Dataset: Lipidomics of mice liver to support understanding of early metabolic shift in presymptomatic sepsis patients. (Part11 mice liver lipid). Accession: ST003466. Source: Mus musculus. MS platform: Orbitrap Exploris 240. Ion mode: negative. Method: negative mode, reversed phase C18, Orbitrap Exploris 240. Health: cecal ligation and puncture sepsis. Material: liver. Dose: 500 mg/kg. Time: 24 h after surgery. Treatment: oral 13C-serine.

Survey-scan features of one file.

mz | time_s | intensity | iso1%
731.066 | 189 | 1.9e5 | 53
255.233 | 189 | 1.6e5 | -
377.273 | 189 | 1.5e5 | -
249.978 | 189 | 1.4e5 | -
665.427 | 189 | 1.2e5 | 69
371.066 | 190 | 5.4e5 | 25
299.026 | 190 | 4.8e5 | 20
443.222 | 190 | 1.5e5 | -
597.078 | 190 | 2.6e5 | 49
647.130 | 190 | 1.8e5 | -
493.206 | 190 | 1.8e5 | -
650.128 | 190 | 1.4e5 | -
410.176 | 190 | 1.3e5 | -
518.142 | 191 | 6.3e5 | 25
709.096 | 191 | 4.6e5 | 53
631.078 | 191 | 3.7e5 | 48
522.136 | 191 | 2.2e5 | -
785.092 | 191 | 1.4e5 | -
545.272 | 191 | 1.4e5 | -
517.277 | 191 | 1.2e5 | -
757.075 | 192 | 8.4e5 | 56
219.845 | 192 | 1.7e5 | -
221.843 | 192 | 1.4e5 | -
729.083 | 192 | 1.3e5 | -
711.069 | 192 | 2.6e5 | -
746.045 | 192 | 1.8e5 | -
713.066 | 192 | 1.2e5 | -
684.060 | 193 | 2.6e5 | -
676.028 | 193 | 2.5e5 | -
637.142 | 193 | 2.4e5 | -
715.120 | 193 | 1.3e5 | -
674.128 | 194 | 7.9e5 | 56
463.095 | 194 | 4.4e5 | 38
697.109 | 194 | 3.8e5 | 60
710.049 | 194 | 3.2e5 | -
670.114 | 194 | 2.8e5 | -
589.070 | 194 | 1.6e5 | -
567.088 | 194 | 7.5e5 | 50
700.020 | 194 | 5.2e5 | -
729.096 | 194 | 5.1e5 | -
737.993 | 194 | 4.4e5 | -
702.019 | 194 | 4.3e5 | 67
701.022 | 194 | 4.0e5 | -
721.011 | 194 | 2.4e5 | -
593.122 | 194 | 1.3e5 | -
203.087 | 195 | 1.1e6 | -
491.090 | 195 | 8.8e5 | 34
1124.189 | 195 | 5.0e5 | 93
719.091 | 195 | 4.7e5 | 46
668.032 | 195 | 4.5e5 | 51
664.082 | 195 | 4.4e5 | -
203.074 | 195 | 4.3e5 | -
618.057 | 195 | 4.0e5 | -
201.071 | 195 | 3.3e5 | -
619.057 | 195 | 3.2e5 | 53
513.072 | 195 | 3.2e5 | -
606.140 | 195 | 2.6e5 | -
227.497 | 195 | 1.5e5 | -
368.889 | 195 | 1.5e5 | -
623.109 | 196 | 8.9e5 | 44
701.085 | 196 | 5.2e5 | 69
693.035 | 196 | 4.9e5 | 55
683.006 | 196 | 4.5e5 | 54
461.116 | 196 | 4.1e5 | -
625.031 | 196 | 3.4e5 | 48
695.111 | 196 | 3.3e5 | 67
665.082 | 196 | 3.3e5 | 46
720.010 | 196 | 2.7e5 | -
658.003 | 196 | 2.1e5 | -
227.493 | 196 | 1.9e5 | -
861.338 | 196 | 1.9e5 | -
321.904 | 196 | 1.5e5 | -
722.008 | 196 | 3.0e5 | 45
829.134 | 196 | 3.0e5 | 76
595.100 | 196 | 2.7e5 | 45
678.062 | 196 | 1.9e5 | -
730.040 | 196 | 1.8e5 | -
738.014 | 197 | 2.6e5 | 53
748.045 | 197 | 1.6e5 | -
747.047 | 197 | 1.4e5 | -
728.123 | 198 | 5.4e5 | 42
734.018 | 198 | 4.2e5 | 68
744.047 | 198 | 4.0e5 | 53
645.132 | 198 | 2.5e5 | -
861.086 | 198 | 1.8e5 | 62
646.131 | 198 | 1.8e5 | -
754.075 | 198 | 1.6e5 | -
647.130 | 198 | 1.3e5 | -
223.028 | 198 | 9.9e5 | -
745.117 | 198 | 2.7e5 | 71
210.950 | 199 | 1.1e6 | -
256.955 | 199 | 9.2e5 | -
731.065 | 199 | 3.7e5 | 62
299.002 | 199 | 3.3e5 | -
219.845 | 199 | 3.3e5 | -
221.842 | 199 | 2.3e5 | -
346.018 | 199 | 1.8e5 | -
655.067 | 199 | 1.5e5 | -
641.107 | 199 | 7.0e5 | 54
493.242 | 199 | 6.7e5 | 26
717.105 | 199 | 4.2e5 | 59
221.025 | 199 | 3.9e5 | -
671.098 | 199 | 2.5e5 | -
672.100 | 199 | 1.9e5 | 69
821.115 | 199 | 1.4e5 | 69
697.108 | 200 | 3.3e5 | 51
788.066 | 200 | 2.1e5 | 72
785.090 | 200 | 2.0e5 | 76
757.075 | 200 | 1.8e5 | 67
681.078 | 201 | 4.2e5 | 55
787.065 | 201 | 2.6e5 | -
621.111 | 205 | 1.0e6 | 54
630.007 | 205 | 1.6e5 | 40
640.036 | 205 | 1.3e5 | 42
535.135 | 205 | 1.3e5 | 49
744.048 | 206 | 7.4e5 | 47
734.019 | 206 | 4.5e5 | 58
645.131 | 206 | 4.3e5 | 51
297.047 | 206 | 3.6e5 | 20
754.076 | 206 | 2.1e5 | 59
203.074 | 206 | 1.3e5 | -
567.088 | 207 | 1.1e6 | 48
202.079 | 207 | 9.6e5 | 9
657.138 | 207 | 7.2e5 | 46
739.991 | 207 | 5.8e5 | 38
203.087 | 207 | 2.3e5 | -
589.070 | 207 | 2.3e5 | 42
373.045 | 207 | 2.1e5 | -
593.120 | 207 | 2.1e5 | -
795.088 | 207 | 2.1e5 | 78
771.113 | 207 | 1.9e5 | 45
670.116 | 207 | 1.9e5 | -
777.083 | 207 | 1.8e5 | 78
740.078 | 207 | 1.8e5 | -
937.335 | 207 | 1.6e5 | 47
594.122 | 207 | 1.4e5 | -
1276.188 | 207 | 1.3e5 | -
639.127 | 207 | 1.2e5 | 46
756.054 | 207 | 5.6e5 | 48
711.070 | 207 | 4.7e5 | 52
595.099 | 207 | 3.4e5 | 61
641.105 | 207 | 2.7e5 | -
699.105 | 207 | 2.3e5 | 65
642.107 | 207 | 1.9e5 | 59
759.003 | 207 | 1.8e5 | 64
631.078 | 207 | 1.6e5 | 42
769.031 | 207 | 1.4e5 | 55
709.095 | 207 | 1.4e5 | 71
341.049 | 209 | 3.1e5 | -
785.091 | 210 | 4.2e5 | 62
741.063 | 211 | 6.7e5 | 63
671.099 | 211 | 4.0e5 | 63
707.076 | 211 | 3.5e5 | 63
207.837 | 211 | 1.7e5 | -
759.986 | 211 | 1.3e5 | 55
205.840 | 213 | 1.6e5 | -
727.123 | 214 | 2.8e5 | -
689.974 | 214 | 2.3e5 | 58
700.003 | 214 | 2.1e5 | 53
653.081 | 214 | 2.1e5 | 49
204.974 | 214 | 1.4e5 | -
621.111 | 216 | 1.1e6 | 48
630.007 | 217 | 1.6e5 | -
593.117 | 217 | 1.5e5 | 41
632.004 | 217 | 1.4e5 | -
785.090 | 218 | 2.7e5 | 68
640.036 | 220 | 2.1e5 | 44
632.004 | 220 | 1.7e5 | 48
843.147 | 222 | 3.5e5 | -
1459.240 | 223 | 9.7e5 | -
850.124 | 223 | 8.2e5 | -
852.122 | 223 | 4.4e5 | -
709.169 | 223 | 9.5e5 | 45
823.062 | 223 | 5.0e5 | -
843.057 | 223 | 5.0e5 | -
783.098 | 223 | 4.7e5 | -
570.846 | 223 | 4.3e5 | -
868.049 | 223 | 4.1e5 | -
797.166 | 223 | 2.8e5 | -
773.069 | 223 | 2.4e5 | -
299.044 | 224 | 9.0e5 | -
203.074 | 224 | 8.2e5 | -
754.178 | 224 | 7.8e5 | -
201.071 | 224 | 7.4e5 | -
763.156 | 224 | 7.2e5 | 66
730.094 | 224 | 7.0e5 | -
867.128 | 224 | 6.0e5 | 67
507.121 | 224 | 5.8e5 | -
813.103 | 224 | 5.1e5 | -
433.102 | 224 | 4.8e5 | -
317.072 | 224 | 4.7e5 | -
853.121 | 224 | 4.4e5 | -
391.091 | 224 | 4.2e5 | -
772.147 | 224 | 4.1e5 | -
749.166 | 224 | 3.9e5 | -
774.142 | 224 | 3.7e5 | 63
521.081 | 224 | 3.6e5 | -
431.104 | 224 | 3.4e5 | -
849.123 | 225 | 1.2e6 | -
1420.263 | 225 | 9.4e5 | 127
1456.238 | 225 | 8.6e5 | 102
814.103 | 225 | 6.3e5 | -
227.495 | 225 | 4.9e5 | -
784.098 | 225 | 4.4e5 | -
771.146 | 225 | 4.3e5 | -
844.013 | 225 | 3.9e5 | -
508.122 | 225 | 3.4e5 | -
844.147 | 225 | 3.1e5 | -
845.058 | 225 | 3.0e5 | -
848.010 | 225 | 3.0e5 | -
816.153 | 225 | 2.8e5 | -
461.116 | 225 | 2.4e5 | -
1460.238 | 225 | 8.9e5 | 50
445.085 | 225 | 8.5e5 | -
841.172 | 225 | 4.1e5 | -
373.045 | 225 | 3.1e5 | -
797.123 | 225 | 3.1e5 | -
565.109 | 226 | 6.8e5 | -
748.167 | 226 | 6.6e5 | -
773.143 | 226 | 5.5e5 | -
566.110 | 226 | 5.0e5 | -
831.044 | 226 | 3.8e5 | -
870.048 | 226 | 3.0e5 | -
670.121 | 227 | 9.3e5 | -
671.119 | 227 | 7.8e5 | 40
851.122 | 227 | 5.6e5 | -
754.076 | 227 | 5.1e5 | -
846.011 | 227 | 4.1e5 | 46
833.041 | 227 | 2.5e5 | -
443.247 | 227 | 2.4e5 | -
645.130 | 227 | 1.0e6 | 56
649.127 | 227 | 1.6e5 | -
845.145 | 227 | 1.6e5 | -
834.550 | 227 | 1.6e5 | 46
672.150 | 227 | 1.4e5 | -
297.153 | 227 | 1.3e5 | -
746.045 | 228 | 3.0e5 | -
715.125 | 228 | 3.0e5 | 54
559.216 | 229 | 1.9e5 | 39
721.129 | 232 | 5.0e5 | 65
774.039 | 232 | 4.5e5 | 70
784.068 | 232 | 3.1e5 | -
748.146 | 233 | 2.7e5 | 55
785.089 | 233 | 4.4e5 | 66
256.955 | 235 | 7.3e5 | -
841.502 | 235 | 4.5e5 | 52
493.242 | 235 | 4.1e5 | 30
721.148 | 235 | 2.4e5 | 49
210.950 | 236 | 7.8e5 | -
783.113 | 236 | 2.8e5 | 65
705.097 | 236 | 1.5e5 | 62
831.094 | 237 | 7.8e5 | 63
602.446 | 239 | 1.6e5 | 36
867.517 | 239 | 1.3e5 | 51
803.104 | 241 | 9.9e5 | 73
671.097 | 241 | 3.3e5 | 67
519.103 | 241 | 3.1e5 | 50
495.221 | 241 | 2.5e5 | 28
383.189 | 241 | 2.3e5 | 32
402.163 | 241 | 1.7e5 | 31
294.885 | 241 | 1.7e5 | -
447.064 | 241 | 1.5e5 | 45
731.066 | 241 | 9.6e5 | 65
748.147 | 241 | 8.2e5 | 69
641.107 | 241 | 6.9e5 | -
505.051 | 241 | 5.9e5 | 42
642.108 | 241 | 4.8e5 | -
444.106 | 241 | 3.4e5 | 24
667.141 | 241 | 3.4e5 | 62
643.105 | 241 | 3.3e5 | 39
685.151 | 241 | 3.1e5 | 68
744.135 | 241 | 3.1e5 | 67
851.110 | 241 | 1.9e5 | 49
850.113 | 241 | 1.8e5 | -
774.039 | 242 | 4.6e5 | 72
784.069 | 242 | 4.6e5 | 61
412.192 | 242 | 2.4e5 | 28
711.148 | 242 | 1.7e5 | 41
885.490 | 242 | 2.8e5 | 46
947.460 | 242 | 1.3e5 | 63
903.152 | 244 | 3.2e5 | 76
299.002 | 244 | 2.9e5 | -
645.130 | 244 | 2.3e5 | 58
728.122 | 244 | 1.5e5 | -
655.159 | 245 | 1.1e6 | 60
221.025 | 245 | 3.4e5 | 9
818.066 | 246 | 7.7e5 | 70
604.461 | 246 | 6.4e5 | 38
828.095 | 246 | 2.9e5 | 76
461.116 | 246 | 2.1e5 | 35
593.122 | 246 | 2.1e5 | 52
445.085 | 246 | 1.6e5 | 39
346.018 | 246 | 1.6e5 | -
298.047 | 246 | 1.3e5 | -
223.028 | 246 | 1.1e6 | -
297.047 | 246 | 6.8e5 | -
810.034 | 246 | 6.7e5 | 55
431.033 | 246 | 6.3e5 | 38
808.036 | 246 | 5.8e5 | 69
803.141 | 246 | 5.4e5 | 29
719.149 | 246 | 4.4e5 | 73
521.082 | 246 | 4.1e5 | 46
669.119 | 246 | 1.9e5 | 69
224.027 | 246 | 1.7e5 | -
764.550 | 247 | 2.0e5 | 50
723.147 | 247 | 1.9e5 | 48
745.117 | 248 | 3.1e5 | 68
816.081 | 248 | 2.2e5 | -
817.079 | 248 | 1.8e5 | -
859.109 | 248 | 1.5e5 | 78
771.126 | 248 | 1.4e5 | -
781.094 | 248 | 1.3e5 | 79
711.161 | 248 | 5.2e5 | 54
815.081 | 248 | 2.6e5 | -
789.140 | 248 | 1.8e5 | 67
753.208 | 248 | 1.8e5 | 61
667.194 | 248 | 1.4e5 | 63
1272.339 | 248 | 1.3e5 | 86
758.080 | 249 | 7.2e5 | 57
740.021 | 249 | 4.4e5 | 44
738.023 | 249 | 3.3e5 | 60
744.048 | 249 | 2.0e5 | 68
768.108 | 249 | 1.8e5 | 70
727.122 | 250 | 4.2e5 | -
803.103 | 250 | 5.4e5 | 76
731.066 | 250 | 1.4e5 | -
734.018 | 250 | 1.4e5 | 55
604.462 | 254 | 1.4e5 | -
719.149 | 254 | 2.2e5 | 66
808.037 | 255 | 4.9e5 | 69
818.066 | 255 | 4.8e5 | 61
828.095 | 255 | 1.4e5 | 68
793.502 | 256 | 3.5e5 | 46
815.081 | 258 | 3.7e5 | 73
219.845 | 258 | 3.4e5 | -
207.837 | 258 | 3.2e5 | -
205.840 | 258 | 2.8e5 | -
215.869 | 258 | 2.5e5 | -
249.978 | 258 | 1.8e5 | -
217.866 | 258 | 1.6e5 | -
834.004 | 258 | 1.4e5 | 59
225.897 | 258 | 1.3e5 | -
229.920 | 258 | 1.3e5 | -
785.089 | 259 | 1.7e5 | 60
798.128 | 260 | 2.3e5 | -
771.127 | 260 | 1.5e5 | 54
867.517 | 260 | 1.3e5 | 68
916.007 | 261 | 1.1e6 | 55
914.009 | 261 | 9.4e5 | 72
789.144 | 261 | 8.7e5 | 71
924.037 | 261 | 4.5e5 | 68
574.451 | 261 | 4.3e5 | 38
849.111 | 261 | 3.2e5 | 69
731.065 | 261 | 2.7e5 | 64
461.116 | 262 | 2.0e5 | 38
938.090 | 262 | 1.4e5 | 70
779.115 | 262 | 3.5e5 | 66
871.008 | 262 | 2.5e5 | 61
869.010 | 262 | 2.2e5 | 65
965.080 | 262 | 1.9e5 | 78
787.147 | 262 | 1.2e5 | 77
877.116 | 263 | 6.9e5 | 72
955.096 | 263 | 2.2e5 | 97
919.166 | 263 | 2.1e5 | 68
965.992 | 263 | 1.4e5 | 66
653.088 | 264 | 1.9e5 | 56
824.145 | 264 | 1.7e5 | 71
857.130 | 264 | 1.6e5 | 63
717.105 | 264 | 1.5e5 | -
202.079 | 264 | 1.1e6 | 12
818.066 | 264 | 4.5e5 | 65
905.979 | 264 | 3.8e5 | 60
850.037 | 264 | 3.8e5 | 78
797.127 | 264 | 3.7e5 | -
719.149 | 264 | 2.8e5 | 62
203.087 | 264 | 2.8e5 | -
903.979 | 264 | 2.4e5 | 52
861.067 | 264 | 2.2e5 | 52
860.065 | 264 | 1.9e5 | -
811.035 | 264 | 1.8e5 | -
828.095 | 264 | 1.8e5 | 76
875.143 | 265 | 3.6e5 | 73
297.047 | 265 | 2.6e5 | -
203.074 | 265 | 1.6e5 | -
371.066 | 265 | 1.6e5 | -
593.122 | 265 | 9.9e5 | 60
1187.251 | 265 | 7.1e5 | -
1097.201 | 265 | 6.2e5 | 105
769.148 | 265 | 6.1e5 | 59
722.050 | 265 | 4.9e5 | 68
683.135 | 265 | 3.9e5 | 52
521.082 | 265 | 2.4e5 | 43
739.012 | 265 | 2.0e5 | 42
1115.209 | 265 | 1.9e5 | 89
576.864 | 265 | 1.9e5 | -
718.995 | 265 | 1.5e5 | 63
201.071 | 265 | 1.4e5 | -
767.988 | 266 | 1.1e6 | 45
1188.252 | 266 | 8.7e5 | 86
755.961 | 266 | 7.3e5 | 51
